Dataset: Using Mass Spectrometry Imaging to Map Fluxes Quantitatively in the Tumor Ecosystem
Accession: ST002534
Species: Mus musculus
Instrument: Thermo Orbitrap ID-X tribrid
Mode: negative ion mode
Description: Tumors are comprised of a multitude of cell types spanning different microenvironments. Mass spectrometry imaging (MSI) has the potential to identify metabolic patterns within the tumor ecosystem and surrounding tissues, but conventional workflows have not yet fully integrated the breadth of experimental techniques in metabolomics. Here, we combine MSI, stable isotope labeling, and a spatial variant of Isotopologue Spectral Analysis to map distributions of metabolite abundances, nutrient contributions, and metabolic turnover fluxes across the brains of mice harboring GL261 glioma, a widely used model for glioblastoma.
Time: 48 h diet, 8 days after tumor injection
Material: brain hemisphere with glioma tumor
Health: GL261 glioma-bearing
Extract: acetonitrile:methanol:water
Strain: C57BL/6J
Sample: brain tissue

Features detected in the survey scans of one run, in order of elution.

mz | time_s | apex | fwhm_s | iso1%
438.985 | 269 | 1.8e3 | 12 | -
99.926 | 271 | 9.3e3 | 13 | -
173.957 | 271 | 5.9e3 | 12 | -
222.098 | 273 | 5.7e3 | 13 | -
172.955 | 273 | 5.7e3 | 12 | -
604.035 | 273 | 5.1e3 | 21 | 43
155.002 | 273 | 4.7e3 | 17 | -
170.997 | 273 | 3.6e3 | 33 | -
162.982 | 273 | 2.7e3 | 74 | -
401.058 | 273 | 2.7e3 | 38 | -
275.935 | 273 | 2.2e3 | 40 | -
175.061 | 273 | 2.2e3 | 19 | -
199.170 | 273 | 1.9e3 | 19 | -
277.931 | 273 | 1.9e3 | 27 | -
171.103 | 273 | 1.8e3 | 95 | -
93.001 | 275 | 2.6e4 | 17 | -
126.905 | 275 | 2.2e4 | 17 | -
75.962 | 275 | 1.9e4 | 63 | -
336.898 | 275 | 1.6e4 | 55 | -
276.932 | 275 | 9.3e3 | 57 | -
88.040 | 275 | 9.1e3 | 25 | -
237.125 | 275 | 9.1e3 | 65 | -
194.940 | 275 | 8.9e3 | 15 | -
252.066 | 275 | 7.9e3 | 12 | -
414.876 | 275 | 7.8e3 | 38 | -
134.047 | 275 | 7.4e3 | 21 | -
94.983 | 275 | 7.0e3 | 12 | -
155.947 | 275 | 6.6e3 | 15 | -
78.967 | 275 | 6.3e3 | 31 | -
92.022 | 275 | 6.2e3 | 17 | -
111.020 | 275 | 5.7e3 | 10 | -
96.985 | 275 | 5.6e3 | 165 | -
100.986 | 275 | 5.6e3 | 10 | -
603.783 | 275 | 4.7e3 | 21 | 94
396.865 | 275 | 3.9e3 | 55 | 37
169.098 | 275 | 3.8e3 | 65 | -
130.023 | 275 | 3.8e3 | 46 | -
383.047 | 275 | 3.8e3 | 33 | -
144.975 | 275 | 3.4e3 | 15 | -
168.050 | 275 | 3.2e3 | 27 | -
328.964 | 275 | 3.0e3 | 31 | -
131.046 | 275 | 3.0e3 | 8 | -
632.174 | 275 | 2.9e3 | 40 | -
253.032 | 275 | 2.9e3 | 33 | -
74.025 | 275 | 2.7e3 | 25 | -
129.056 | 275 | 2.6e3 | 107 | -
239.140 | 275 | 2.6e3 | 17 | -
219.015 | 275 | 2.5e3 | 17 | -
109.041 | 275 | 2.3e3 | 8 | -
207.051 | 275 | 2.2e3 | 19 | -
365.036 | 275 | 2.0e3 | 17 | -
94.986 | 275 | 2.0e3 | 17 | -
216.099 | 275 | 1.9e3 | 10 | -
283.078 | 275 | 1.9e3 | 15 | -
473.847 | 275 | 1.9e3 | 35 | -
413.879 | 275 | 1.8e3 | 15 | -
450.948 | 275 | 1.8e3 | 17 | -
273.883 | 275 | 1.7e3 | 52 | -
611.041 | 275 | 1.6e3 | 25 | -
122.967 | 275 | 1.6e3 | 29 | -
546.936 | 275 | 1.5e3 | 21 | -
116.959 | 275 | 1.5e3 | 17 | -
165.040 | 277 | 7.3e3 | 17 | -
132.929 | 277 | 4.7e3 | 35 | -
116.050 | 277 | 4.1e3 | 6 | -
242.073 | 277 | 2.6e3 | 15 | -
203.079 | 277 | 2.4e3 | 12 | -
632.169 | 277 | 2.2e3 | 59 | -
121.041 | 277 | 2.0e3 | 10 | -
217.035 | 277 | 1.5e3 | 11 | -
518.849 | 277 | 1.4e3 | 29 | -
236.005 | 278 | 1.1e4 | 63 | 9
130.931 | 278 | 8.7e3 | 19 | -
264.060 | 278 | 6.2e3 | 13 | -
110.036 | 278 | 6.1e3 | 10 | -
189.077 | 278 | 2.9e3 | 29 | -
805.380 | 278 | 2.5e3 | 19 | 117
424.030 | 278 | 1.7e3 | 13 | -
100.040 | 278 | 1.5e3 | 61 | -
78.959 | 280 | 1.8e4 | 15 | -
173.957 | 280 | 8.4e3 | 13 | -
225.065 | 280 | 7.7e3 | 13 | 11
116.050 | 280 | 7.2e3 | 8 | -
377.048 | 280 | 4.3e3 | 10 | -
153.030 | 280 | 4.2e3 | 10 | -
152.996 | 280 | 3.7e3 | 10 | -
99.020 | 280 | 3.6e3 | 50 | -
94.984 | 280 | 3.3e3 | 8 | -
87.004 | 280 | 3.1e3 | 38 | -
288.084 | 280 | 3.0e3 | 10 | -
143.108 | 280 | 3.0e3 | 15 | -
446.168 | 280 | 2.9e3 | 10 | -
380.022 | 280 | 2.5e3 | 10 | -
142.066 | 280 | 2.1e3 | 11 | -
390.982 | 280 | 2.1e3 | 40 | -
142.051 | 280 | 1.8e3 | 50 | -
265.044 | 280 | 1.6e3 | 10 | -
414.171 | 280 | 1.6e3 | 10 | -
820.569 | 280 | 1.5e3 | 15 | -
194.940 | 282 | 8.3e3 | 8 | -
105.936 | 282 | 4.2e3 | 17 | -
116.934 | 282 | 4.0e3 | 40 | -
258.921 | 282 | 3.8e3 | 61 | -
603.785 | 282 | 3.3e3 | 15 | -
283.069 | 282 | 3.0e3 | 12 | -
315.985 | 282 | 2.0e3 | 11 | -
181.071 | 282 | 1.8e3 | 12 | -
94.001 | 282 | 1.4e3 | 169 | -
327.057 | 284 | 7.7e3 | 11 | 14
239.004 | 284 | 5.4e3 | 11 | -
174.017 | 284 | 5.0e3 | 17 | -
100.986 | 284 | 5.0e3 | 10 | -
98.025 | 284 | 4.5e3 | 23 | -
394.958 | 284 | 2.4e3 | 10 | -
376.118 | 284 | 2.0e3 | 11 | -
146.025 | 284 | 1.4e3 | 167 | -
91.021 | 286 | 1.8e4 | 13 | -
125.900 | 286 | 8.7e3 | 10 | -
155.947 | 286 | 8.0e3 | 11 | -
114.936 | 286 | 7.4e3 | 94 | -
308.995 | 286 | 6.4e3 | 11 | -
316.981 | 286 | 5.9e3 | 13 | -
163.025 | 286 | 5.5e3 | 15 | -
176.929 | 286 | 5.1e3 | 53 | -
102.056 | 286 | 4.5e3 | 29 | -
334.992 | 286 | 2.8e3 | 12 | -
312.899 | 286 | 2.1e3 | 38 | -
436.858 | 286 | 1.9e3 | 23 | -
205.072 | 286 | 1.9e3 | 10 | -
386.972 | 286 | 1.8e3 | 12 | -
216.088 | 288 | 2.6e4 | 10 | 6
292.892 | 288 | 1.2e4 | 48 | -
310.902 | 288 | 1.0e4 | 48 | -
335.902 | 288 | 4.6e3 | 36 | -
155.002 | 288 | 4.4e3 | 79 | -
178.051 | 288 | 4.1e3 | 118 | -
337.898 | 288 | 3.5e3 | 55 | -
145.014 | 288 | 3.0e3 | 10 | -
455.097 | 288 | 2.9e3 | 12 | -
384.967 | 288 | 2.8e3 | 8 | -
415.876 | 288 | 2.8e3 | 35 | -
294.179 | 288 | 2.7e3 | 53 | -
74.025 | 288 | 2.4e3 | 38 | -
146.082 | 288 | 2.3e3 | 15 | -
181.072 | 288 | 2.2e3 | 13 | -
236.929 | 288 | 2.2e3 | 40 | -
338.895 | 288 | 2.1e3 | 44 | -
254.982 | 288 | 2.1e3 | 27 | -
403.028 | 288 | 1.8e3 | 8 | -
235.950 | 288 | 1.8e3 | 21 | -
442.962 | 288 | 1.7e3 | 48 | -
350.861 | 288 | 1.7e3 | 35 | -
416.873 | 288 | 1.5e3 | 35 | -
232.921 | 288 | 1.5e3 | 25 | -
93.001 | 290 | 2.4e4 | 8 | -
165.040 | 290 | 1.7e4 | 10 | -
194.940 | 290 | 1.2e4 | 25 | -
83.025 | 290 | 1.1e4 | 27 | -
99.926 | 290 | 7.3e3 | 19 | -
156.944 | 290 | 6.9e3 | 36 | -
92.022 | 290 | 6.1e3 | 10 | -
105.936 | 290 | 6.0e3 | 12 | -
173.495 | 290 | 5.2e3 | 12 | -
151.061 | 290 | 4.7e3 | 6 | -
370.869 | 290 | 3.0e3 | 36 | -
121.041 | 290 | 2.8e3 | 23 | -
87.045 | 290 | 2.7e3 | 42 | -
166.957 | 290 | 2.3e3 | 29 | -
190.051 | 290 | 2.1e3 | 10 | -
79.957 | 290 | 2.1e3 | 19 | -
366.035 | 290 | 2.1e3 | 34 | -
254.907 | 290 | 1.9e3 | 10 | -
96.960 | 290 | 1.7e3 | 53 | -
462.944 | 290 | 1.4e3 | 10 | -
166.052 | 292 | 1.0e4 | 65 | -
173.957 | 292 | 9.9e3 | 8 | 17
116.070 | 292 | 9.6e3 | 6 | -
254.011 | 292 | 5.5e3 | 15 | -
313.931 | 292 | 5.2e3 | 50 | -
161.057 | 292 | 4.0e3 | 12 | -
117.075 | 292 | 3.8e3 | 6 | -
233.078 | 292 | 3.0e3 | 10 | -
167.018 | 292 | 3.0e3 | 13 | -
364.985 | 292 | 2.9e3 | 31 | -
382.995 | 292 | 2.5e3 | 25 | -
237.951 | 292 | 2.2e3 | 42 | -
358.880 | 292 | 2.2e3 | 53 | -
298.913 | 292 | 1.9e3 | 40 | -
305.045 | 292 | 1.8e3 | 27 | -
379.030 | 292 | 1.4e3 | 8 | -
474.843 | 294 | 6.6e3 | 55 | -
340.986 | 294 | 3.9e3 | 10 | -
149.045 | 294 | 3.8e3 | 10 | -
230.017 | 294 | 3.6e3 | 8 | -
93.019 | 294 | 3.6e3 | 25 | -
359.048 | 294 | 3.2e3 | 10 | -
245.114 | 294 | 3.1e3 | 36 | -
293.891 | 294 | 2.3e3 | 27 | -
168.018 | 294 | 2.3e3 | 10 | -
294.889 | 294 | 1.9e3 | 17 | -
